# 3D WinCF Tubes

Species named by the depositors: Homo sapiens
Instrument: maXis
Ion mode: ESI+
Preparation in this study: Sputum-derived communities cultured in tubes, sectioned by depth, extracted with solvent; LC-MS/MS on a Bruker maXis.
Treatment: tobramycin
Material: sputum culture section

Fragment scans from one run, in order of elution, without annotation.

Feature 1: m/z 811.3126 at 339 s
104.104 = 0.069 | 120.936 = 0.092 | 145.049 = 0.084 | 159.014 = 0.077 | 184.072 = 0.100 | 207.994 = 0.081 | 226.956 = 0.077 | 306.134 = 0.079 | 315.177 = 0.072 | 368.960 = 0.075 | 410.169 = 0.108 | 425.135 = 1.000 | 426.138 = 0.362 | 427.133 = 0.248 | 427.187 = 0.119 | 428.138 = 0.107 | 435.530 = 0.081 | 471.053 = 0.081 | 590.643 = 0.076 | 716.981 = 0.068 | 808.429 = 0.068 | 809.441 = 0.072

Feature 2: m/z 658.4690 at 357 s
129.099 = 0.058 | 165.087 = 0.076 | 173.154 = 0.067 | 242.282 = 0.058 | 244.263 = 1.000 | 245.265 = 0.281 | 246.271 = 0.056 | 246.311 = 0.062 | 257.039 = 0.067 | 364.768 = 0.055 | 366.882 = 0.065 | 369.009 = 0.054 | 388.839 = 0.056 | 437.191 = 0.110 | 438.204 = 0.085 | 489.022 = 0.064 | 539.015 = 0.055 | 542.941 = 0.055 | 564.301 = 0.054 | 599.206 = 0.054 | 604.253 = 0.074 | 618.081 = 0.054

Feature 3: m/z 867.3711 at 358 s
123.117 = 0.111 | 160.826 = 0.063 | 162.076 = 0.059 | 197.826 = 0.052 | 204.093 = 0.053 | 260.015 = 0.066 | 342.834 = 0.050 | 370.179 = 0.057 | 379.651 = 0.047 | 423.289 = 0.053 | 432.127 = 0.054 | 437.187 = 0.101 | 438.193 = 0.051 | 451.176 = 0.061 | 453.167 = 1.000 | 454.170 = 0.386 | 455.170 = 0.229 | 473.179 = 0.054 | 496.874 = 0.058 | 618.932 = 0.048 | 623.848 = 0.048 | 675.100 = 0.054

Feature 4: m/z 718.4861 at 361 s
122.934 = 0.075 | 184.077 = 0.066 | 189.870 = 0.065 | 197.050 = 0.060 | 261.264 = 0.072 | 287.786 = 0.063 | 304.284 = 1.000 | 305.285 = 0.268 | 306.296 = 0.069 | 307.158 = 0.063 | 329.170 = 0.065 | 337.269 = 0.063 | 377.169 = 0.081 | 437.194 = 0.168 | 438.198 = 0.075 | 511.111 = 0.081 | 562.781 = 0.062 | 563.145 = 0.069 | 575.499 = 0.064 | 577.524 = 0.075 | 579.546 = 0.059 | 613.795 = 0.074

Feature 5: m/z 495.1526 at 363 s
86.094 = 0.086 | 124.974 = 0.102 | 134.095 = 0.116 | 141.144 = 0.092 | 154.944 = 0.167 | 154.998 = 0.110 | 233.052 = 0.083 | 250.176 = 0.132 | 253.264 = 0.118 | 259.057 = 0.120 | 259.961 = 0.088 | 263.056 = 0.118 | 283.318 = 0.086 | 284.179 = 0.071 | 309.108 = 0.096 | 336.146 = 0.102 | 413.021 = 0.079 | 414.837 = 0.075 | 432.007 = 0.081 | 437.193 = 1.000 | 438.195 = 0.324 | 439.190 = 0.100

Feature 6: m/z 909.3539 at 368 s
158.928 = 0.041 | 326.015 = 0.039 | 415.211 = 0.056 | 436.980 = 0.044 | 437.193 = 1.000 | 437.296 = 0.054 | 438.197 = 0.459 | 439.202 = 0.101 | 440.200 = 0.055 | 471.170 = 0.034 | 491.132 = 0.097 | 492.143 = 0.088 | 494.349 = 0.040 | 495.152 = 0.163 | 495.227 = 0.046 | 496.155 = 0.042 | 497.143 = 0.078 | 498.657 = 0.036 | 499.164 = 0.337 | 727.073 = 0.040 | 905.316 = 0.035 | 907.267 = 0.035

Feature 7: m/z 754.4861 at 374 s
99.079 = 0.077 | 135.003 = 0.085 | 174.904 = 0.076 | 184.068 = 0.057 | 265.254 = 0.061 | 281.131 = 0.065 | 327.082 = 0.061 | 337.204 = 0.069 | 358.881 = 0.060 | 387.062 = 0.070 | 417.099 = 0.087 | 422.925 = 0.078 | 428.042 = 0.071 | 437.194 = 1.000 | 438.201 = 0.343 | 439.200 = 0.100 | 529.949 = 0.061 | 579.116 = 0.070 | 650.963 = 0.060 | 686.116 = 0.064 | 690.314 = 0.067 | 696.952 = 0.065

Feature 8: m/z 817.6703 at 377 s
62.993 = 0.115 | 104.102 = 0.133 | 147.009 = 0.164 | 164.923 = 0.113 | 184.072 = 1.000 | 185.074 = 0.111 | 213.067 = 0.119 | 244.092 = 0.117 | 295.157 = 0.092 | 351.940 = 0.102 | 390.118 = 0.090 | 408.055 = 0.090 | 487.200 = 0.094 | 547.109 = 0.098 | 589.104 = 0.139 | 611.153 = 0.109 | 634.032 = 0.125 | 662.761 = 0.115 | 675.601 = 0.092 | 700.914 = 0.109 | 720.756 = 0.121 | 729.132 = 0.100

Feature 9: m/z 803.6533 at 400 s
146.977 = 0.148 | 184.071 = 1.000 | 184.110 = 0.141 | 185.079 = 0.141 | 226.133 = 0.153 | 252.104 = 0.162 | 264.273 = 0.136 | 337.251 = 0.115 | 357.139 = 0.146 | 415.011 = 0.131 | 433.227 = 0.141 | 460.884 = 0.119 | 476.280 = 0.126 | 493.971 = 0.174 | 552.506 = 0.131 | 573.918 = 0.126 | 659.581 = 0.126 | 661.613 = 0.186 | 662.617 = 0.148 | 673.046 = 0.117 | 701.677 = 0.117 | 739.015 = 0.143

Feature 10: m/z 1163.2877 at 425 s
120.987 = 0.130 | 242.282 = 1.000 | 243.285 = 0.253 | 295.249 = 0.114 | 311.174 = 0.097 | 338.270 = 0.079 | 339.156 = 0.076 | 367.137 = 0.076 | 377.331 = 0.100 | 383.149 = 0.100 | 444.852 = 0.120 | 486.854 = 0.100 | 769.047 = 0.081 | 771.877 = 0.076 | 781.561 = 0.085 | 784.604 = 0.097 | 824.669 = 0.100 | 841.832 = 0.092 | 922.003 = 0.218 | 923.006 = 0.118 | 1084.188 = 0.093 | 1096.357 = 0.085

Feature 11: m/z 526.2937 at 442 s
95.081 = 0.072 | 104.078 = 0.073 | 104.105 = 0.171 | 124.937 = 0.070 | 124.999 = 0.092 | 167.976 = 0.187 | 184.072 = 1.000 | 185.990 = 0.073 | 209.099 = 0.063 | 220.035 = 0.071 | 242.286 = 0.069 | 250.176 = 0.093 | 301.144 = 0.095 | 341.304 = 0.231 | 354.302 = 0.083 | 447.291 = 0.077 | 448.511 = 0.070 | 465.233 = 0.430 | 466.236 = 0.105 | 483.244 = 0.098 | 490.171 = 0.065 | 526.289 = 0.125

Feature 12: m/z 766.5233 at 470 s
183.784 = 0.092 | 184.073 = 1.000 | 185.078 = 0.106 | 186.079 = 0.236 | 193.160 = 0.103 | 240.247 = 0.095 | 268.227 = 0.098 | 408.227 = 0.106 | 427.105 = 0.100 | 454.348 = 0.101 | 463.072 = 0.093 | 467.368 = 0.348 | 468.370 = 0.231 | 490.910 = 0.103 | 507.408 = 0.096 | 541.279 = 0.122 | 589.479 = 0.172 | 590.485 = 0.096 | 608.487 = 0.104 | 608.529 = 0.096 | 627.534 = 0.198 | 764.516 = 0.106
